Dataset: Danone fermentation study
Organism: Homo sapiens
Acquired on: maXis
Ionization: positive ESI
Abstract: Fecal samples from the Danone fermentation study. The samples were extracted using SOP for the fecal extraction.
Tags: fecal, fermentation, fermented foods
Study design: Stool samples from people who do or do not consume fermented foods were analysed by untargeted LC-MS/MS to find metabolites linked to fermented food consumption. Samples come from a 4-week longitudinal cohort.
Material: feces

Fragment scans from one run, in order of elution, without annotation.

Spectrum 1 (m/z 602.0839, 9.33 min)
117.0914 100
505.3347 79
175.1337 69
319.1900 65
447.2962 61
438.2890 60
599.4166 57
81.0305 56
409.2669 47
247.8274 45
389.2509 45
186.1243 44
380.2420 44
273.1894 41
99.0799 39
215.1485 39
267.1766 38
244.1659 35
233.1743 33
443.3446 33
302.2074 30
371.2396 28

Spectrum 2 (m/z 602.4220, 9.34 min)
117.0898 100
81.0305 84
186.1246 74
600.4338 61
447.2955 59
247.8289 51
175.1313 49
599.4190 48
438.2861 45
505.3315 42
215.1465 41
389.2526 41
99.0811 39
157.1034 34
409.2698 34
351.2303 33
371.2457 33
380.2399 32
115.0772 29
319.1875 29
267.1755 28
101.0975 28

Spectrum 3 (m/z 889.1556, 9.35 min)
887.5978 100
117.0901 94
244.1656 93
175.1329 87
273.1877 78
447.2953 69
795.5445 65
621.4214 64
679.4606 63
302.2095 61
99.0803 58
233.1760 56
505.3344 54
331.2273 54
215.1445 52
101.0957 52
186.1239 50
737.5038 48
157.1212 47
115.0752 45
563.3809 44
389.2556 39

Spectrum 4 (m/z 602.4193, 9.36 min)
447.2929 100
247.8309 99
117.0881 65
505.3346 63
175.1353 61
438.2884 61
244.1670 56
273.1870 55
313.2000 53
389.2522 47
467.3172 44
563.3757 42
186.1238 41
248.1627 41
409.2669 41
81.0320 40
600.4211 37
157.1229 35
215.1405 35
438.7848 33
302.2069 32
525.3547 31

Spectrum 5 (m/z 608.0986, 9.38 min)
563.3770 100
447.2955 86
505.3380 71
244.1690 68
186.1235 65
389.2491 59
267.1770 57
247.8311 55
175.1344 55
81.0314 54
273.1883 53
99.0820 49
117.0934 49
409.2720 39
438.2899 39
608.0995 38
429.2824 37
380.2495 35
506.3417 35
157.1034 30
467.3015 30
233.1746 29

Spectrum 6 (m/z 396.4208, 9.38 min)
396.4223 100
337.1115 5
147.1167 4
161.0939 4
95.0863 3
158.1524 3
159.1152 3
261.2613 3
247.2385 3
284.2938 3
145.1035 3
146.1057 2
159.0802 2
394.2138 2
77.1072 2
175.1103 2
239.1385 2
137.1338 2
379.3812 2
82.0711 2
148.0513 2
107.0877 2

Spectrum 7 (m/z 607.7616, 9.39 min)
267.1766 100
389.2474 81
117.0902 66
447.2907 65
81.0312 64
409.2685 64
244.1647 61
157.1191 58
305.8736 53
247.8286 50
248.1605 47
496.3360 42
604.4038 41
331.2102 38
273.1800 37
206.1383 35
505.3354 35
186.1199 35
99.0826 34
233.1745 33
175.1360 31
101.0951 30

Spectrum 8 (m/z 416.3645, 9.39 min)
416.3654 100
151.0754 81
191.1039 14
150.0664 12
152.0776 11
123.0817 6
122.0735 6
205.1167 5
163.0775 4
165.0911 4
151.0490 4
149.0975 3
347.7685 3
137.0622 3
144.0957 3
173.0984 3
190.9811 3
175.1074 3
398.7628 2
414.3248 2

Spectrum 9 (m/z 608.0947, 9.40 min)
186.1241 100
248.1667 70
563.3759 69
505.3376 67
247.8299 67
267.1757 66
438.2954 61
99.0818 52
331.2068 49
351.2286 47
305.8727 45
467.3036 45
117.0912 43
545.3755 43
389.2501 42
81.0306 39
157.1218 38
409.2606 38
371.2418 38
472.3781 37
175.1346 35
447.2829 35

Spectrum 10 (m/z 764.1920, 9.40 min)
764.1916 100
762.5390 17
525.3492 9
99.0802 8
117.0909 8
101.0718 6
305.8733 6
496.3274 6
467.3060 6
325.2245 5
447.2885 5
563.3790 5
505.3348 5
554.3936 5
344.9077 4
762.6240 4
389.2396 4
564.3741 4
621.4151 4
554.8755 4
115.0738 4
337.1067 4

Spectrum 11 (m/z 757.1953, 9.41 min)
505.3377 100
438.2917 99
117.0909 97
175.1336 89
679.4575 88
99.0799 80
447.2930 78
157.1201 77
467.3075 76
81.0306 74
267.1786 67
496.3264 66
247.8244 62
305.8753 59
621.4222 56
389.2470 55
409.2667 54
496.8302 53
525.3497 50
737.5070 49
87.0436 47
583.3940 45

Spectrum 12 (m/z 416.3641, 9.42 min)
416.3662 100
151.0741 59
150.0674 32
191.1133 13
414.3287 7
271.1585 6
366.1583 6
170.7973 6
80.9470 5
303.2283 5
109.1046 5
122.0714 5
252.8669 4
257.1790 4
296.1577 4
371.2373 4
177.0974 4
178.0968 4
193.1739 4
152.0819 4
163.9912 4
251.0447 4

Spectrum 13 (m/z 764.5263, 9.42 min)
764.5257 100
762.8760 20
762.5350 15
117.0907 9
737.5084 7
679.4644 6
761.5507 5
101.0720 5
447.2914 5
467.8104 4
175.1314 4
467.3081 4
157.1209 4
215.1441 4
505.3288 4
554.3697 4
496.3328 4
763.0143 4
621.4232 3
525.8537 3
438.2930 3
612.9153 3

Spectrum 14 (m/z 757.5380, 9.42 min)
467.3094 100
117.0891 93
438.2887 85
447.2959 83
389.2536 72
175.1333 66
99.0806 62
737.5109 60
409.2693 54
505.3403 53
81.0311 50
267.1809 50
101.0945 48
108.0854 47
621.4207 47
305.8728 45
563.3723 42
496.3326 41
157.1213 41
496.8330 39
679.4642 38
325.2219 38

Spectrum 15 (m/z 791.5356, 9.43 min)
791.5400 100
789.0511 36
789.5667 30
227.1964 24
788.5497 21
157.1193 20
787.5449 19
233.1763 15
768.5285 15
311.2976 14
175.1323 13
235.1620 12
747.4873 12
206.1381 12
117.0933 12
411.2734 10
273.1864 10
787.4927 9
264.1775 9
99.0826 8
429.2879 8
293.2002 7

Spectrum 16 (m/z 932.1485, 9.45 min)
932.1492 100
930.6400 31
929.6703 23
929.1704 11
930.1740 9
928.1558 8
928.6707 7
505.3350 6
157.1238 5
117.0933 5
880.9578 5
737.5065 4
761.6018 4
795.5275 4
175.1329 4
389.2670 3
881.2935 3
911.6381 3
215.1498 3
302.2028 3
622.4089 3
880.2811 3

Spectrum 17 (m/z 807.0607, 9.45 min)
807.0588 100
804.0796 22
805.5309 22
804.5770 11
117.0941 11
803.5950 10
803.5380 8
804.6359 8
264.1794 7
307.2648 7
291.2184 6
805.0663 6
319.2134 5
293.2055 5
215.1425 5
369.2559 5
563.3679 5
769.2508 5
195.1509 5
327.9908 5
99.0787 4
337.1065 4

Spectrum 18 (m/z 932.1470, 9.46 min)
932.1460 100
930.6382 26
929.6658 23
929.1694 15
117.0933 7
930.1708 5
928.6580 5
175.1358 4
447.2947 4
880.6197 4
928.1238 3
233.1783 3
87.0431 3
389.2526 3
621.4145 3
795.5355 3
929.5509 3
928.5029 2
930.5536 2
853.5647 2
880.2779 2
563.3746 2

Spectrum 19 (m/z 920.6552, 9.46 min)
117.0907 100
916.6211 85
175.1307 77
215.1436 74
789.9900 68
677.9749 62
447.2918 45
505.3396 45
917.6270 44
917.1382 38
186.1222 35
918.9670 34
563.3725 34
87.0408 31
101.0962 31
233.1785 29
247.9324 29
115.0752 28
321.9311 28
565.9594 26
916.1041 26
244.1680 25

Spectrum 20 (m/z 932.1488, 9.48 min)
932.1507 100
930.6337 39
929.6701 23
929.1666 17
930.1750 16
928.6755 5
737.4985 4
563.3787 4
795.5457 3
117.0916 3
621.4057 3
928.1595 3
679.4564 3
115.0742 2
447.2912 2
677.4443 2
99.0815 2
853.5631 2
505.3368 2
796.5455 2
622.4327 2
87.0434 2

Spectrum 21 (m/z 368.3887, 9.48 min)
368.3892 100
366.1393 47
88.0771 5
102.0912 4
142.1222 4
149.1197 3
186.1828 3
199.0058 3
306.9730 3
241.1197 2
126.0218 2
159.1145 2
312.3284 2
293.1379 2
366.0428 2
95.0844 2
173.1337 2
100.0763 2
279.1957 2
85.9755 2
366.3776 2
130.1216 2

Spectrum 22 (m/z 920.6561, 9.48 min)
117.0899 100
175.1321 77
917.1279 75
916.6206 58
273.1873 46
215.1456 42
917.6276 39
101.0943 38
505.3332 33
565.9627 33
679.4542 31
789.9883 29
99.0796 28
447.2935 26
244.1675 25
159.1403 25
563.3802 25
621.4167 24
186.1234 24
115.0763 23
233.1759 23
87.0419 23

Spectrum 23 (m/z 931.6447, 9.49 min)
931.6450 100
929.6690 26
929.1669 22
928.6643 5
928.1607 4
117.0923 3
621.4204 3
505.3339 3
679.4634 2
175.1333 2
795.5468 2
853.5947 2
737.5069 2
912.6181 2
157.1229 1
911.6310 1
927.6606 1
563.3829 1
101.0955 1
680.4570 1
215.1379 1
880.6041 1

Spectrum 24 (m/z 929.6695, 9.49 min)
929.6665 100
117.0917 33
621.4175 27
737.5082 26
563.3821 24
679.4592 23
175.1354 19
927.6581 18
853.5886 17
926.6890 16
186.1238 15
505.3366 14
233.1772 13
795.5434 13
157.1135 13
564.3785 12
927.1940 12
99.0777 11
880.2834 11
447.2947 11
927.7130 11
912.6307 10

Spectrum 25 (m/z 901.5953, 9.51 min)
901.5988 100
899.6237 32
899.1211 28
87.0435 22
879.0962 14
878.5972 9
879.6099 6
117.0908 4
175.1310 4
145.0836 4
899.0416 3
203.1305 3
898.6614 3
898.6112 3
505.3410 3
316.2129 3
417.2490 3
447.2944 3
389.2731 3
261.1575 3
679.4553 3
649.4128 2

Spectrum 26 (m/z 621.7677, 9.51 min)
619.3661 100
447.2910 60
117.0924 57
467.3085 53
273.1871 45
389.2529 44
618.7520 43
619.4311 43
563.3816 40
409.2622 38
175.1336 37
573.3534 36
115.0735 30
619.4936 30
215.1450 30
429.2887 28
351.2266 27
505.3295 27
313.2004 26
445.2709 26
307.1871 26
81.0310 25

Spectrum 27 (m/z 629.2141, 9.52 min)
629.2139 100
117.1122 7
626.6214 6
186.1580 4
447.3789 4
244.2128 4
505.4269 4
267.2284 3
325.2821 3
81.0465 3
625.6114 3
563.4900 3
389.3219 2
583.4999 2
438.3788 2
621.5363 2
554.4799 2
625.6525 2
380.8183 2
87.0606 2
233.2182 2
467.3937 2

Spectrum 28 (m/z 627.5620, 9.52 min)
625.6171 100
621.5337 39
627.5563 35
389.3309 33
186.1560 32
99.1001 32
267.2301 31
117.1112 30
233.2195 30
115.0960 29
247.8789 29
447.3779 29
563.4794 29
215.1864 28
302.2641 28
247.2050 27
505.4294 26
273.2373 26
305.9325 25
81.0464 24
157.1336 22
525.4547 20

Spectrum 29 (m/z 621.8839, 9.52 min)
619.4860 100
117.1127 72
619.1899 72
389.3273 52
619.5449 48
447.3726 45
409.3472 44
99.0993 44
505.4211 40
438.3738 39
618.8654 37
233.2207 35
175.1659 33
186.1601 33
215.1869 31
380.8203 30
619.6254 29
371.3065 27
115.0959 26
157.1332 26
351.2885 26
331.2728 25

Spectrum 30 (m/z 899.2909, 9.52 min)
899.2905 100
879.2637 49
87.0597 49
878.7624 22
896.8153 22
203.1641 20
879.7704 18
897.3194 16
175.1658 15
841.7398 15
823.7033 14
842.0767 13
359.2730 13
895.8494 12
842.4080 11
101.1147 11
200.1637 11
707.5891 11
258.2113 10
795.6950 10
99.0970 9
371.3144 9
